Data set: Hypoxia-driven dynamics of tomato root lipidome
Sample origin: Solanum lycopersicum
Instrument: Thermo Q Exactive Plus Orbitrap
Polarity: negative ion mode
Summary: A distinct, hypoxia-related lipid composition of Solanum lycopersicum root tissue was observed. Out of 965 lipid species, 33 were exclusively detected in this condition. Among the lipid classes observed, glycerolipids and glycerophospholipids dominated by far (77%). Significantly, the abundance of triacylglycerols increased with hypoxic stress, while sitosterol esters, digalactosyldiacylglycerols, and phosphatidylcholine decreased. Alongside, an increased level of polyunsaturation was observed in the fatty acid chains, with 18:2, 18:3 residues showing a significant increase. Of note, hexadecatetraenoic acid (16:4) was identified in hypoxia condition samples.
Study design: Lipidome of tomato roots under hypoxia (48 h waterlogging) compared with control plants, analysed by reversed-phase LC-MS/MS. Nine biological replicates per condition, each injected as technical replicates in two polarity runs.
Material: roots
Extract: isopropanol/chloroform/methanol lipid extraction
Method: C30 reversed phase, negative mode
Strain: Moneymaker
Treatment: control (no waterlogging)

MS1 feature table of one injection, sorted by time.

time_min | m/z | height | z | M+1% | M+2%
0.15 | 117.9177 | 4.7e5 | - | - | -
0.16 | 117.9349 | 4.7e5 | - | - | -
0.16 | 115.8795 | 1.1e5 | - | - | -
0.18 | 190.9275 | 5.6e5 | - | - | -
0.20 | 100.9245 | 5.5e5 | - | - | -
0.20 | 115.9596 | 8.9e4 | - | - | -
0.21 | 117.9177 | 4.0e5 | - | - | -
0.21 | 144.9164 | 1.2e5 | - | - | -
0.23 | 115.9149 | 1.1e5 | - | - | -
0.23 | 144.8667 | 9.5e4 | - | - | -
0.27 | 190.9275 | 4.4e5 | - | - | -
0.30 | 117.9177 | 4.0e5 | - | - | -
0.33 | 100.9245 | 4.8e5 | - | - | -
0.34 | 117.9177 | 3.5e5 | - | - | -
0.34 | 115.9152 | 9.4e4 | - | - | -
0.35 | 131.9143 | 4.9e5 | - | - | -
0.39 | 131.9143 | 4.3e5 | - | - | -
0.43 | 115.9151 | 1.0e5 | - | - | -
0.44 | 144.8653 | 9.5e4 | - | - | -
0.44 | 115.8786 | 8.6e4 | - | - | -
0.47 | 115.9597 | 8.6e4 | - | - | -
0.47 | 113.0229 | 8.2e4 | - | - | -
0.50 | 100.9245 | 5.2e5 | - | - | -
0.50 | 101.9402 | 3.5e5 | - | - | -
0.50 | 144.9793 | 9.1e4 | - | - | -
0.51 | 131.9143 | 4.3e5 | - | - | -
0.51 | 293.1759 | 1.5e5 | 1 | 17 | -
0.52 | 115.8790 | 8.1e4 | - | - | -
0.55 | 117.9177 | 3.5e5 | - | - | -
0.55 | 130.9276 | 1.7e5 | - | - | -
0.56 | 115.9599 | 8.0e4 | - | - | -
0.56 | 113.0229 | 6.9e4 | - | - | -
0.58 | 117.9177 | 3.4e5 | - | - | -
0.58 | 115.9158 | 7.5e4 | - | - | -
0.63 | 142.9278 | 6.3e5 | - | - | -
0.65 | 190.9275 | 3.6e5 | - | - | -
0.65 | 115.9148 | 9.2e4 | - | - | -
0.66 | 113.9249 | 5.7e5 | - | - | -
0.66 | 144.8661 | 8.5e4 | - | - | -
0.66 | 115.8792 | 8.1e4 | - | - | -
0.67 | 115.9154 | 7.8e4 | - | - | -
0.68 | 117.9177 | 3.1e5 | - | - | -
0.68 | 144.8668 | 6.7e4 | - | - | -
0.69 | 113.9249 | 5.1e5 | - | - | -
0.69 | 130.9277 | 1.9e5 | - | - | -
0.69 | 115.9152 | 7.8e4 | - | - | -
0.70 | 149.9357 | 6.8e5 | - | - | -
0.72 | 134.8936 | 3.3e5 | - | - | -
0.72 | 115.9158 | 7.1e4 | - | - | -
0.76 | 117.9349 | 3.8e5 | - | - | -
0.78 | 117.9177 | 3.2e5 | - | - | -
0.78 | 144.8672 | 6.9e4 | - | - | -
0.79 | 190.9275 | 3.7e5 | - | - | -
0.79 | 144.9164 | 9.5e4 | - | - | -
0.79 | 115.8797 | 6.9e4 | - | - | -
0.82 | 100.9245 | 5.5e5 | - | - | -
0.82 | 148.9379 | 7.2e4 | - | - | -
0.82 | 131.9144 | 6.7e5 | - | - | -
0.82 | 117.9177 | 4.6e5 | - | - | -
0.82 | 114.9327 | 4.3e5 | - | - | -
0.82 | 128.9581 | 3.3e5 | - | - | -
0.82 | 144.9171 | 1.2e5 | - | - | -
0.82 | 115.8781 | 8.3e4 | - | - | -
0.82 | 277.8748 | 7.0e4 | - | - | -
0.83 | 117.9349 | 5.7e5 | - | - | -
0.83 | 135.8936 | 5.6e5 | - | - | -
0.83 | 165.8934 | 3.5e5 | - | - | -
0.83 | 130.9277 | 2.7e5 | - | - | -
0.83 | 118.9254 | 2.6e5 | - | - | -
0.83 | 137.8906 | 1.8e5 | - | - | -
0.83 | 260.9163 | 1.5e5 | - | - | -
0.83 | 112.9793 | 1.4e5 | - | - | -
0.83 | 175.8653 | 8.4e4 | - | - | -
0.85 | 160.9727 | 3.6e5 | - | - | -
0.85 | 113.0228 | 3.4e5 | - | - | -
0.85 | 669.2457 | 3.2e5 | 1 | 34 | -
0.85 | 200.0194 | 2.7e5 | - | - | -
0.85 | 332.9921 | 2.2e5 | - | - | -
0.85 | 150.8866 | 2.1e5 | - | - | -
0.85 | 261.9141 | 1.9e5 | - | - | -
0.85 | 183.8971 | 1.6e5 | - | - | -
0.85 | 417.0619 | 1.5e5 | - | - | -
0.85 | 251.8851 | 1.0e5 | - | - | -
0.85 | 268.0311 | 9.5e4 | - | - | -
0.85 | 472.1070 | 8.7e4 | - | - | -
0.85 | 559.1284 | 8.0e4 | - | - | -
0.85 | 182.8992 | 7.9e4 | - | - | -
0.85 | 687.2562 | 7.8e4 | - | - | -
0.85 | 112.9907 | 7.4e4 | - | - | -
0.85 | 124.8932 | 7.0e4 | - | - | -
0.88 | 196.9463 | 6.8e5 | - | - | -
0.88 | 210.9824 | 6.7e5 | - | - | -
0.88 | 348.1009 | 6.6e5 | 1 | 30 | -
0.88 | 191.0190 | 6.0e5 | - | - | -
0.88 | 364.0959 | 6.0e5 | - | - | -
0.88 | 358.0829 | 5.9e5 | - | - | -
0.88 | 481.1119 | 5.1e5 | - | - | -
0.88 | 623.2397 | 4.5e5 | 1 | 39 | -
0.88 | 348.0539 | 4.5e5 | - | - | -
0.88 | 108.9006 | 4.4e5 | - | - | -
0.88 | 374.1246 | 4.2e5 | 1 | 27 | -
0.88 | 385.1142 | 4.0e5 | - | - | -
0.88 | 268.0595 | 4.0e5 | - | - | -
0.88 | 659.2169 | 3.7e5 | - | - | -
0.88 | 111.0074 | 3.4e5 | - | - | -
0.88 | 355.1031 | 3.1e5 | - | - | -
0.88 | 228.9026 | 3.0e5 | - | - | -
0.88 | 316.9479 | 3.0e5 | - | - | -
0.88 | 332.9221 | 2.9e5 | - | - | -
0.88 | 110.8976 | 2.9e5 | - | - | -
0.88 | 306.9192 | 2.9e5 | - | - | -
0.88 | 172.9404 | 2.8e5 | - | - | -
0.88 | 120.9263 | 2.8e5 | - | - | -
0.88 | 449.1452 | 2.7e5 | 1 | 17 | -
0.88 | 228.9933 | 2.6e5 | - | - | -
0.88 | 131.0337 | 2.5e5 | - | - | -
0.88 | 322.8931 | 2.1e5 | - | - | -
0.88 | 431.1924 | 2.1e5 | - | - | -
0.88 | 513.1191 | 2.0e5 | - | - | -
0.88 | 327.1217 | 2.0e5 | - | - | -
0.88 | 152.8830 | 1.9e5 | - | - | -
0.88 | 469.1931 | 1.9e5 | - | - | -
0.88 | 237.0250 | 1.9e5 | - | - | -
0.88 | 309.1196 | 1.8e5 | - | - | -
0.88 | 565.1924 | 1.7e5 | - | - | -
0.88 | 282.1135 | 1.6e5 | - | - | -
0.88 | 145.0131 | 1.6e5 | - | - | -
0.88 | 357.1070 | 1.6e5 | - | - | -
0.88 | 226.0119 | 1.5e5 | - | - | -
0.88 | 299.0906 | 1.5e5 | - | - | -
0.88 | 403.1396 | 1.4e5 | - | - | -
0.88 | 641.2508 | 1.4e5 | - | - | -
0.88 | 270.8796 | 1.2e5 | - | - | -
0.88 | 127.0365 | 1.1e5 | - | - | -
0.88 | 333.1932 | 1.1e5 | - | - | -
0.88 | 250.0567 | 1.1e5 | - | - | -
0.88 | 455.1922 | 1.1e5 | - | - | -
0.88 | 212.0196 | 1.0e5 | - | - | -
0.88 | 415.1976 | 1.0e5 | - | - | -
0.88 | 474.1769 | 1.0e5 | - | - | -
0.88 | 314.8611 | 9.6e4 | - | - | -
0.88 | 323.1350 | 9.5e4 | - | - | -
0.88 | 319.1323 | 8.9e4 | - | - | -
0.88 | 377.1455 | 8.3e4 | - | - | -
0.88 | 401.1092 | 8.2e4 | - | - | -
0.88 | 295.0248 | 6.7e4 | - | - | -
0.91 | 112.9464 | 1.7e5 | - | - | -
0.91 | 112.9895 | 8.1e4 | - | - | -
0.93 | 296.0825 | 1.2e5 | - | - | -
0.96 | 337.1507 | 4.6e5 | - | - | -
0.96 | 365.1378 | 3.1e5 | - | - | -
0.96 | 355.1108 | 2.7e5 | - | - | -
0.96 | 410.0753 | 2.4e5 | - | - | -
0.96 | 163.0238 | 2.4e5 | - | - | -
0.96 | 172.0242 | 2.3e5 | - | - | -
0.96 | 261.1343 | 1.9e5 | - | - | -
0.96 | 344.0836 | 1.8e5 | - | - | -
0.96 | 407.1563 | 1.5e5 | - | - | -
0.96 | 265.1195 | 1.4e5 | - | - | -
0.96 | 391.1617 | 1.3e5 | - | - | -
0.96 | 218.0302 | 1.2e5 | - | - | -
0.96 | 203.0555 | 1.1e5 | - | - | -
0.96 | 143.0337 | 7.9e4 | - | - | -
0.96 | 375.1666 | 7.0e4 | - | - | -
0.96 | 210.0403 | 6.8e4 | - | - | -
0.99 | 228.1602 | 6.7e5 | - | - | -
0.99 | 151.0390 | 5.9e5 | - | - | -
0.99 | 149.0233 | 5.2e5 | - | - | -
0.99 | 278.0882 | 5.0e5 | - | - | -
0.99 | 199.0969 | 4.1e5 | - | - | -
0.99 | 130.9429 | 3.9e5 | - | - | -
0.99 | 167.0340 | 3.6e5 | - | - | -
0.99 | 147.0652 | 3.3e5 | - | - | -
0.99 | 177.0185 | 3.2e5 | - | - | -
0.99 | 214.1443 | 3.1e5 | - | - | -
0.99 | 249.0614 | 3.0e5 | - | - | -
0.99 | 235.0609 | 2.9e5 | - | - | -
0.99 | 204.0660 | 2.8e5 | - | - | -
0.99 | 227.0922 | 2.8e5 | - | - | -
0.99 | 301.0718 | 2.4e5 | - | - | -
0.99 | 208.0069 | 2.4e5 | - | - | -
0.99 | 239.0923 | 2.2e5 | - | - | -
0.99 | 163.0391 | 2.0e5 | - | - | -
0.99 | 215.0921 | 2.0e5 | - | - | -
0.99 | 186.1128 | 2.0e5 | - | - | -
0.99 | 611.2557 | 1.9e5 | - | - | -
0.99 | 193.0498 | 1.8e5 | - | - | -
0.99 | 341.1971 | 1.8e5 | - | - | -
0.99 | 197.0813 | 1.8e5 | - | - | -
0.99 | 213.0764 | 1.7e5 | - | - | -
0.99 | 229.1078 | 1.6e5 | - | - | -
0.99 | 232.0824 | 1.5e5 | - | - | -
0.99 | 253.1081 | 1.4e5 | - | - | -
0.99 | 237.0765 | 1.4e5 | - | - | -
0.99 | 318.0619 | 1.3e5 | - | - | -
0.99 | 203.0919 | 1.3e5 | - | - | -
0.99 | 157.0496 | 1.2e5 | - | - | -
0.99 | 209.0449 | 1.2e5 | - | - | -
0.99 | 103.0386 | 1.2e5 | - | - | -
0.99 | 241.1079 | 1.2e5 | - | - | -
